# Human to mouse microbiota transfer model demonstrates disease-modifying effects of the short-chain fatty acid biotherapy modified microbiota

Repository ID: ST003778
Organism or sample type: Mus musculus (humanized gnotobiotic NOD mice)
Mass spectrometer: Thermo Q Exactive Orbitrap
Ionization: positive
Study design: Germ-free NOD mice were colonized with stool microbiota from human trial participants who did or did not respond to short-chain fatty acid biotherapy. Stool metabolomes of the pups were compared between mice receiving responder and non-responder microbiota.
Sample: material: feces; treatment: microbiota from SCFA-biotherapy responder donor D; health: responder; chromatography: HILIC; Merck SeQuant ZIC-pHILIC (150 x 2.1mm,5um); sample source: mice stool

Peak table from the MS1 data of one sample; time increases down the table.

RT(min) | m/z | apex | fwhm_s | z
14.89 | 206.103 | 5.7e6 | 18 | -
14.89 | 274.140 | 4.6e6 | 27 | 1
14.89 | 230.096 | 3.3e6 | 15 | 1
14.89 | 149.058 | 2.6e6 | 16 | -
14.89 | 418.202 | 2.4e6 | 46 | -
14.89 | 227.034 | 2.1e6 | 13 | -
14.89 | 586.284 | 1.8e6 | 15 | -
14.89 | 131.034 | 1.5e6 | 16 | -
14.89 | 332.129 | 1.4e6 | 18 | -
14.89 | 400.209 | 1.3e6 | 18 | -
14.89 | 130.033 | 1.2e6 | 18 | -
14.89 | 192.025 | 1.2e6 | 24 | -
14.89 | 242.077 | 1.1e6 | 13 | -
14.90 | 112.051 | 5.1e6 | 15 | -
14.90 | 301.138 | 4.7e6 | 19 | -
14.90 | 154.075 | 4.3e6 | 15 | -
14.90 | 280.140 | 2.2e6 | 30 | -
14.90 | 367.223 | 2.1e6 | 14 | -
14.90 | 337.161 | 2.0e6 | 16 | -
14.90 | 130.069 | 1.3e6 | 3 | -
14.92 | 455.118 | 1.7e6 | 12 | -
14.92 | 158.045 | 1.4e6 | 26 | -
14.93 | 330.046 | 1.3e6 | 15 | -
14.93 | 132.054 | 1.2e6 | 17 | -
14.95 | 226.083 | 3.7e6 | 16 | -
14.95 | 148.012 | 1.5e6 | 11 | -
14.95 | 132.102 | 1.4e6 | 13 | -
14.95 | 432.246 | 1.3e6 | 24 | -
14.95 | 432.172 | 1.3e6 | 36 | -
14.95 | 349.173 | 1.1e6 | 18 | -
14.96 | 160.108 | 3.6e6 | 14 | -
14.96 | 316.187 | 2.9e6 | 20 | -
14.96 | 228.143 | 1.7e6 | 21 | -
14.96 | 351.176 | 1.5e6 | 23 | -
14.98 | 490.178 | 4.7e6 | 11 | 1
14.98 | 466.231 | 1.5e6 | 8 | -
14.98 | 201.088 | 1.3e6 | 16 | -
14.99 | 176.056 | 4.6e6 | 22 | -
14.99 | 290.136 | 4.1e6 | 47 | -
14.99 | 283.129 | 2.1e6 | 16 | -
